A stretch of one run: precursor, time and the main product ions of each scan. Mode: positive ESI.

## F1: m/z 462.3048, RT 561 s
BIG PEAKS (20-100%):
60.0808
SMALL PEAKS (0-5%):
200.2363 336.8874 441.8296

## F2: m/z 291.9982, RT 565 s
BIG PEAKS (20-100%):
73.0826 133.9697 249.1843 250.1872
MID-SIZE PEAKS (5-20%):
115.9588 227.9561
SMALL PEAKS (0-5%):
245.9659

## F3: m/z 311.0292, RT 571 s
BIG PEAKS (20-100%):
135.0437 161.0957
MID-SIZE PEAKS (5-20%):
53.0138 100.8784 194.0262

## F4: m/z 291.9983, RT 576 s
BIG PEAKS (20-100%):
71.9142 133.9696 249.1837
MID-SIZE PEAKS (5-20%):
115.9591 227.9558 250.1870
SMALL PEAKS (0-5%):
245.9659 284.8955

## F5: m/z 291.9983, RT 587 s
BIG PEAKS (20-100%):
72.0522 133.9695 249.1841
MID-SIZE PEAKS (5-20%):
74.9954 113.9632 115.9591 227.9569 245.9674 250.1891
SMALL PEAKS (0-5%):
179.0546 230.0303

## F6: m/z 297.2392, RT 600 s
BIG PEAKS (20-100%):
297.2396
MID-SIZE PEAKS (5-20%):
283.0300
SMALL PEAKS (0-5%):
116.0618 119.9570 167.0700 231.9531 281.0509

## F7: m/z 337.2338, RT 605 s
BIG PEAKS (20-100%):
71.8775 337.2338
MID-SIZE PEAKS (5-20%):
71.8821
SMALL PEAKS (0-5%):
332.7388

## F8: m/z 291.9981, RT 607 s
BIG PEAKS (20-100%):
115.9591 133.9695 227.9556 249.1841
MID-SIZE PEAKS (5-20%):
81.0783 113.9634 131.9741 151.9797 156.9851 250.1874

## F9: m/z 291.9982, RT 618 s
BIG PEAKS (20-100%):
115.9591 133.9695 249.1839
MID-SIZE PEAKS (5-20%):
107.8871 151.9802 153.0868 226.9575 227.9559 245.9661 250.1880 268.9772

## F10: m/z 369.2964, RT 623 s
BIG PEAKS (20-100%):
368.4240 369.2963 369.4265

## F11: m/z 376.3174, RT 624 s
BIG PEAKS (20-100%):
376.3171
SMALL PEAKS (0-5%):
171.1539 172.9293 172.9994 263.1685 268.9137 288.8085

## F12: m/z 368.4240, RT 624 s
BIG PEAKS (20-100%):
368.4238
SMALL PEAKS (0-5%):
72.4632

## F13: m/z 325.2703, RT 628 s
BIG PEAKS (20-100%):
208.0424 325.2702
SMALL PEAKS (0-5%):
131.9736 149.9845 151.9796 190.0316 226.0519 302.0281

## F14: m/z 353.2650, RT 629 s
BIG PEAKS (20-100%):
353.2645
SMALL PEAKS (0-5%):
190.9236 227.2561

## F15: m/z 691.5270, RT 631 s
BIG PEAKS (20-100%):
691.5273
MID-SIZE PEAKS (5-20%):
379.2614 453.2984 454.3019
SMALL PEAKS (0-5%):
157.0662 232.8394 380.2651 413.3057 414.3070 435.2897 436.2910 455.3047 573.4834 574.4900

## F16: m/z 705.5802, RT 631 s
BIG PEAKS (20-100%):
705.5802
SMALL PEAKS (0-5%):
373.2520 374.2572 445.1331 446.1329 453.2975 513.1044 514.1007 539.1155 540.1189 577.4360

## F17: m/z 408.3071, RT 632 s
BIG PEAKS (20-100%):
81.0184 250.1772 266.1717
MID-SIZE PEAKS (5-20%):
94.0259 248.1622 251.1813 267.1769
SMALL PEAKS (0-5%):
56.0264 167.9022 178.1197

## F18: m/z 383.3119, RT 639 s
BIG PEAKS (20-100%):
383.3116
SMALL PEAKS (0-5%):
72.4015 72.4060

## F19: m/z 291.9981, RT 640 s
BIG PEAKS (20-100%):
115.9590 133.9694 227.9555 249.1839
MID-SIZE PEAKS (5-20%):
113.9632 151.9796 245.9659 250.1876
SMALL PEAKS (0-5%):
114.9619 131.9739 132.9728 268.9771

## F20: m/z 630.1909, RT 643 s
BIG PEAKS (20-100%):
91.0570 223.0626 285.0084 286.0099 299.0603 300.0616 355.0683 356.0690 357.0671 359.0282
MID-SIZE PEAKS (5-20%):
73.0468 224.0635 287.0053 361.0266

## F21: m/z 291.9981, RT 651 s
BIG PEAKS (20-100%):
115.9588 133.9695 249.1839
MID-SIZE PEAKS (5-20%):
113.9631 151.9798 227.9567 245.9663 250.1880
SMALL PEAKS (0-5%):
93.0568 108.0437 123.0239 131.9737 156.9861 174.9964

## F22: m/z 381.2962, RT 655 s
BIG PEAKS (20-100%):
381.2963
SMALL PEAKS (0-5%):
101.8704 104.0330 185.1037 358.2497

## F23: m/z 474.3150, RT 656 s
BIG PEAKS (20-100%):
360.3223
MID-SIZE PEAKS (5-20%):
361.3259
SMALL PEAKS (0-5%):
357.2073 358.2115 361.1899

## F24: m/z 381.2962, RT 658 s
BIG PEAKS (20-100%):
71.9613 381.2959
MID-SIZE PEAKS (5-20%):
71.9653
SMALL PEAKS (0-5%):
62.0934 178.9385 263.8940 344.8956

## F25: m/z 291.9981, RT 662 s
BIG PEAKS (20-100%):
115.9589 133.9694 227.9558 249.1842
MID-SIZE PEAKS (5-20%):
93.0570 113.9633 131.9740 151.9800 156.9853 245.9659 250.1870
SMALL PEAKS (0-5%):
132.9727 174.9948 232.0760

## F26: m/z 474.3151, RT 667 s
BIG PEAKS (20-100%):
360.3221
MID-SIZE PEAKS (5-20%):
361.3252
SMALL PEAKS (0-5%):
54.0154 311.6668 357.2078

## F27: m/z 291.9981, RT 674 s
BIG PEAKS (20-100%):
115.9591 133.9694 227.9560 249.1844
MID-SIZE PEAKS (5-20%):
93.0572 113.9632 131.9740 151.9806 156.9860 250.1879 268.9783
SMALL PEAKS (0-5%):
108.0442 245.9664 291.9938

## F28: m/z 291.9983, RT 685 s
BIG PEAKS (20-100%):
115.9588 133.9694 227.9554 249.1838 250.1875
MID-SIZE PEAKS (5-20%):
93.0572 108.0439 113.9631 131.9739 151.9797 232.8510 245.9659
SMALL PEAKS (0-5%):
100.0807 182.8534

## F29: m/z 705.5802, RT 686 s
BIG PEAKS (20-100%):
705.5800
SMALL PEAKS (0-5%):
74.1697 453.2995

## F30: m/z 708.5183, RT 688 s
BIG PEAKS (20-100%):
174.0578 192.0682 452.2791
MID-SIZE PEAKS (5-20%):
56.0497 114.0370 134.0265 453.2848
SMALL PEAKS (0-5%):
60.0446 102.0546 156.0085 196.0395 430.2989 495.2642 551.3246

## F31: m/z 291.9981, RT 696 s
BIG PEAKS (20-100%):
115.9589 133.9695 227.9555 249.1839 250.1877
MID-SIZE PEAKS (5-20%):
93.0572 113.9633 131.9738 151.9800 245.9667
SMALL PEAKS (0-5%):
108.0440 133.0991 156.9856 174.9961

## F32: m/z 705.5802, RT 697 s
BIG PEAKS (20-100%):
705.5801
SMALL PEAKS (0-5%):
453.2993 454.3044 495.2645

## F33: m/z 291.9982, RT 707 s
BIG PEAKS (20-100%):
115.9590 133.9695 227.9564 249.1843
MID-SIZE PEAKS (5-20%):
93.0571 108.0438 113.9635 131.9738 132.9721 151.9800 174.9964 245.9661 250.1867 268.9768

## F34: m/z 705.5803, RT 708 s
BIG PEAKS (20-100%):
705.5802
MID-SIZE PEAKS (5-20%):
100.1117
SMALL PEAKS (0-5%):
158.9630 170.1481 453.2990 454.3025

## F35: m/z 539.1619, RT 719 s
BIG PEAKS (20-100%):
91.0571 167.0548 299.0607 300.0613 301.0585 302.0587 346.9732
MID-SIZE PEAKS (5-20%):
73.0466 149.0445 168.0550 169.0513 239.0945 361.0248 417.0326

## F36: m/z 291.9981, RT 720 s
BIG PEAKS (20-100%):
93.0569 108.0438 115.9587 133.9694 249.1843
MID-SIZE PEAKS (5-20%):
84.9948 113.9632 132.9732 150.1599 174.9976 227.9561 250.1874 256.2285 279.8958

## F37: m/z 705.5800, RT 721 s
BIG PEAKS (20-100%):
705.5804
SMALL PEAKS (0-5%):
100.1118 453.3006 454.3033 495.2632

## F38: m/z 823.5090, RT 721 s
BIG PEAKS (20-100%):
711.3839 823.5086
MID-SIZE PEAKS (5-20%):
599.2585 712.3876
SMALL PEAKS (0-5%):
487.1334 549.3438 600.2645

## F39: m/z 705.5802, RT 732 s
BIG PEAKS (20-100%):
705.5804
SMALL PEAKS (0-5%):
158.9635 453.2970 454.3025 495.2639 496.2675

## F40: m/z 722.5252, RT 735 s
BIG PEAKS (20-100%):
60.0809 495.2641 551.3267
MID-SIZE PEAKS (5-20%):
439.2019 496.2674 552.3303 607.3885
SMALL PEAKS (0-5%):
58.0652 59.0605 397.2737 608.3953 663.4490

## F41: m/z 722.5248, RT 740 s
BIG PEAKS (20-100%):
60.0808 495.2642 496.2675 551.3264 552.3298
MID-SIZE PEAKS (5-20%):
439.2018 607.3878 608.3924
SMALL PEAKS (0-5%):
61.0841 397.2730 398.2775 440.2052 497.2722 553.3331

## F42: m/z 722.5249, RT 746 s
BIG PEAKS (20-100%):
60.0808 495.2642 551.3266
MID-SIZE PEAKS (5-20%):
397.2730 439.2005 496.2684 552.3299 607.3893
SMALL PEAKS (0-5%):
59.0604 398.2751 608.3831

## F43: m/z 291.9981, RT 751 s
BIG PEAKS (20-100%):
115.9590 133.9694 249.1840
MID-SIZE PEAKS (5-20%):
93.0569 113.9633 121.0282 123.0238 129.9791 156.9857 250.1863 268.9773
SMALL PEAKS (0-5%):
51.9723

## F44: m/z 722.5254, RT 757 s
BIG PEAKS (20-100%):
60.0808 397.2735 495.2640 551.3270
MID-SIZE PEAKS (5-20%):
398.2768 439.2033 496.2674 552.3291 607.3890
SMALL PEAKS (0-5%):
59.0605 397.3258 608.3941

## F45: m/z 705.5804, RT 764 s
BIG PEAKS (20-100%):
705.5801
SMALL PEAKS (0-5%):
158.9633 453.2989 454.3032 495.2646 496.2665 551.3254

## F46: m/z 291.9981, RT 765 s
BIG PEAKS (20-100%):
93.0570 115.9590 133.9694 249.1838
MID-SIZE PEAKS (5-20%):
81.0276 103.9220 132.9726 140.8641 151.9795 225.8810 227.9553 250.1877 268.9776

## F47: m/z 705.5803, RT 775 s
BIG PEAKS (20-100%):
705.5802
SMALL PEAKS (0-5%):
439.2019 453.2981 454.3033 495.2645 496.2654 551.3254

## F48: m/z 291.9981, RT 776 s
BIG PEAKS (20-100%):
133.9697 249.1842 250.1876
MID-SIZE PEAKS (5-20%):
93.0570 115.9589 123.0237 227.9565

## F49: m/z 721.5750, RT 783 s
BIG PEAKS (20-100%):
60.0808 397.2732 495.2635 551.3254
MID-SIZE PEAKS (5-20%):
398.2767 607.3850 721.5694
SMALL PEAKS (0-5%):
58.0652 59.0604 158.9642 173.8182 347.2915 364.3127 439.2043

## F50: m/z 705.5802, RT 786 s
BIG PEAKS (20-100%):
705.5801
SMALL PEAKS (0-5%):
453.2976 454.3006 495.2654

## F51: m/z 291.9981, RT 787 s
BIG PEAKS (20-100%):
93.0570 133.9693 249.1835 250.1879
MID-SIZE PEAKS (5-20%):
51.0165 83.9179 95.9858 108.0441 115.9589 138.8412 191.9850 227.9556 250.0834 268.9795

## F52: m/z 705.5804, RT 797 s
BIG PEAKS (20-100%):
705.5804
SMALL PEAKS (0-5%):
453.2986 454.3036 495.2647

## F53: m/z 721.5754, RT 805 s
BIG PEAKS (20-100%):
60.0808 397.2731 495.2646 551.3263
MID-SIZE PEAKS (5-20%):
398.2769 607.3940 721.5850
SMALL PEAKS (0-5%):
58.0652 59.0604 158.9642 347.2919 396.2663 439.2003

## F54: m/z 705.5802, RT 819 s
BIG PEAKS (20-100%):
705.5803
SMALL PEAKS (0-5%):
158.9636 453.2989 495.2665

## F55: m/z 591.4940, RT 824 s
BIG PEAKS (20-100%):
71.9177 591.4940
SMALL PEAKS (0-5%):
60.0809 177.8016 535.6595

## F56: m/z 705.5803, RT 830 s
BIG PEAKS (20-100%):
705.5800
SMALL PEAKS (0-5%):
158.9632 453.3007 454.3029 495.2639

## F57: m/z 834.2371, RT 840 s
BIG PEAKS (20-100%):
73.0466 91.0571 167.0549 225.0421 239.0941 240.0952 285.0086 299.0608 300.0613 301.0584 355.0685 356.0692 357.0670 359.0274

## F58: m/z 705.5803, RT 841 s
BIG PEAKS (20-100%):
705.5801
SMALL PEAKS (0-5%):
232.7523 453.3027 495.2653

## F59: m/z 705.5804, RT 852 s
BIG PEAKS (20-100%):
705.5803
SMALL PEAKS (0-5%):
158.9640 173.8214 453.2995 454.3020 495.2638 551.3235

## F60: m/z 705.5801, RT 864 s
BIG PEAKS (20-100%):
705.5801
SMALL PEAKS (0-5%):
158.9634 232.7844 453.3008 495.2672 496.2690 551.3279

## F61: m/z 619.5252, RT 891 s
BIG PEAKS (20-100%):
619.5249
MID-SIZE PEAKS (5-20%):
71.8805 71.8850 353.2654
SMALL PEAKS (0-5%):
100.9388 158.9627 218.9674 284.9825 354.2690 425.0061

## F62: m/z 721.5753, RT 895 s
BIG PEAKS (20-100%):
60.0808 397.2733 495.2643
MID-SIZE PEAKS (5-20%):
71.9370 347.2907 398.2768 551.3259 607.3899
SMALL PEAKS (0-5%):
59.0604 439.2009 495.3360

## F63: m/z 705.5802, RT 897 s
BIG PEAKS (20-100%):
705.5800
SMALL PEAKS (0-5%):
120.9950 453.2990 454.3044 495.2651

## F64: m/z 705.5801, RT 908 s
BIG PEAKS (20-100%):
705.5802
SMALL PEAKS (0-5%):
158.9628 453.3002 454.3001 495.2672

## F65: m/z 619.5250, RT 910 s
BIG PEAKS (20-100%):
71.8809 353.2644 619.5247
MID-SIZE PEAKS (5-20%):
71.8854 313.2728 341.3043
SMALL PEAKS (0-5%):
71.0854 97.0251 124.9327 158.9635 236.9074 254.2119 354.2674 363.2855

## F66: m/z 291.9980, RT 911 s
BIG PEAKS (20-100%):
133.9694 249.1836
MID-SIZE PEAKS (5-20%):
81.0816 93.0566 108.0440 113.9630 114.9620 115.9592 121.0281 132.9727 173.9210 227.9557 232.0756 250.1870

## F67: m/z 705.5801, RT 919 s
BIG PEAKS (20-100%):
705.5801
SMALL PEAKS (0-5%):
453.2996 495.2635

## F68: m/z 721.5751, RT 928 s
BIG PEAKS (20-100%):
60.0808 397.2732 495.2641
MID-SIZE PEAKS (5-20%):
398.2773 551.3267 607.3888 721.5824
SMALL PEAKS (0-5%):
58.0653 59.0605 347.2901 439.2019

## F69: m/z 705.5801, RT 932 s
BIG PEAKS (20-100%):
705.5800
SMALL PEAKS (0-5%):
158.9630 232.8168 453.2993 495.2647 496.2703

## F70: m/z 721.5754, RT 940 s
BIG PEAKS (20-100%):
60.0808 397.2733 495.2639 551.3265
MID-SIZE PEAKS (5-20%):
398.2784 607.3870
SMALL PEAKS (0-5%):
58.0652 59.0604 347.2908 439.2002

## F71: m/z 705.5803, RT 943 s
BIG PEAKS (20-100%):
705.5800
SMALL PEAKS (0-5%):
100.1116 173.8053 453.2996 454.3036 495.2675

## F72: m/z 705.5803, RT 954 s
BIG PEAKS (20-100%):
705.5801
SMALL PEAKS (0-5%):
158.9633 173.7999 232.8156 453.3026 495.2631 496.2691 551.3267

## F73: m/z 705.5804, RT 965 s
BIG PEAKS (20-100%):
705.5803
SMALL PEAKS (0-5%):
232.7532 453.3000 495.2657

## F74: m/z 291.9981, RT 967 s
BIG PEAKS (20-100%):
93.0571 133.9694 249.1834 250.1878
MID-SIZE PEAKS (5-20%):
105.0330 108.0441 132.9727 214.0193 232.0755 264.1817

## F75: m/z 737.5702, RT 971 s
BIG PEAKS (20-100%):
737.5699
MID-SIZE PEAKS (5-20%):
74.0962
SMALL PEAKS (0-5%):
75.0997 413.2687 485.2905

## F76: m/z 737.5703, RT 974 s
BIG PEAKS (20-100%):
737.5698
MID-SIZE PEAKS (5-20%):
485.2896
SMALL PEAKS (0-5%):
74.0962 413.2694 486.2921

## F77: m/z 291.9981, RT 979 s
BIG PEAKS (20-100%):
133.9693 249.1839
MID-SIZE PEAKS (5-20%):
93.0572 108.0438 115.9590 121.0282 123.0240 132.9724 234.9829 250.1877 270.8662

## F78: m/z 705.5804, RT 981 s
BIG PEAKS (20-100%):
705.5803
SMALL PEAKS (0-5%):
453.2985 454.3027 495.2635 496.2669 551.3213

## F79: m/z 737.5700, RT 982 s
BIG PEAKS (20-100%):
737.5698
MID-SIZE PEAKS (5-20%):
74.0962
SMALL PEAKS (0-5%):
413.2677 485.2889

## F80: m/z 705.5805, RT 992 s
BIG PEAKS (20-100%):
705.5804
SMALL PEAKS (0-5%):
158.9634 232.7759 453.3009 454.3032 495.2654 551.3308

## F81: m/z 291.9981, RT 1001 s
BIG PEAKS (20-100%):
93.0569 133.9695 249.1841 250.1873
MID-SIZE PEAKS (5-20%):
108.0442 115.9591 132.9727 171.1210 173.8957 197.0598

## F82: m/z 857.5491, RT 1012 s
BIG PEAKS (20-100%):
238.9955 397.2731
MID-SIZE PEAKS (5-20%):
158.1899 257.0061 398.2755 721.5760
SMALL PEAKS (0-5%):
196.9851 220.9855 237.0003 239.9977 275.0174 347.2902 722.5794

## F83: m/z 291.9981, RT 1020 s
BIG PEAKS (20-100%):
133.9693 249.1840
MID-SIZE PEAKS (5-20%):
93.0567 99.1330 108.0436 115.9592 121.0283 123.0235 124.1627 127.9240 132.9729 174.9975 226.9552 250.1867

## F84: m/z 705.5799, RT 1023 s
BIG PEAKS (20-100%):
705.5800
SMALL PEAKS (0-5%):
60.0444 158.9639 232.7921 453.3012 454.3025 458.8512 495.2662

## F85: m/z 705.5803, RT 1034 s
BIG PEAKS (20-100%):
705.5803
SMALL PEAKS (0-5%):
60.0443 158.9637 173.9353 453.3009 495.2654 551.3275

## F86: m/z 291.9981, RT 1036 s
BIG PEAKS (20-100%):
93.0570 133.9695 249.1844 250.1876
MID-SIZE PEAKS (5-20%):
121.0276 123.0238 132.9726 145.8837 226.2607 229.8389 250.0873
SMALL PEAKS (0-5%):
55.9655

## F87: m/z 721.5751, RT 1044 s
BIG PEAKS (20-100%):
60.0808 397.2731 398.2769 495.2638 551.3270
MID-SIZE PEAKS (5-20%):
439.2013 496.2701 552.3298 607.3884 721.5796
SMALL PEAKS (0-5%):
61.0843 347.2907 399.2726 495.3364

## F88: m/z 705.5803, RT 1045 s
BIG PEAKS (20-100%):
705.5803
SMALL PEAKS (0-5%):
158.9630 173.8874 232.7478 453.3007 454.3018 495.2644 551.3262

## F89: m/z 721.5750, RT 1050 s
BIG PEAKS (20-100%):
397.2732
MID-SIZE PEAKS (5-20%):
60.0808 398.2770 495.2648 551.3282 721.5803
SMALL PEAKS (0-5%):
58.0653 59.0604 232.8828 347.2901 439.2009 607.3862

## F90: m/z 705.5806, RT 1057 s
BIG PEAKS (20-100%):
705.5805
SMALL PEAKS (0-5%):
100.1116 158.9642 173.8868 453.3006 454.3068 495.2650 621.0365

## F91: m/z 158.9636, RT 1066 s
BIG PEAKS (20-100%):
58.9605 64.9774 115.9638 133.9746
MID-SIZE PEAKS (5-20%):
98.0961 98.9836 99.9871 116.9716 117.9970 127.9799 132.9906 134.0118 134.9720 135.9697

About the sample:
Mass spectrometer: Q Exactive Plus
Run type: standard
Project: Staphylococcus aureus lipopeptides
Keywords: Staphylococcus aureus, lipopeptides, septic arthritis
MassIVE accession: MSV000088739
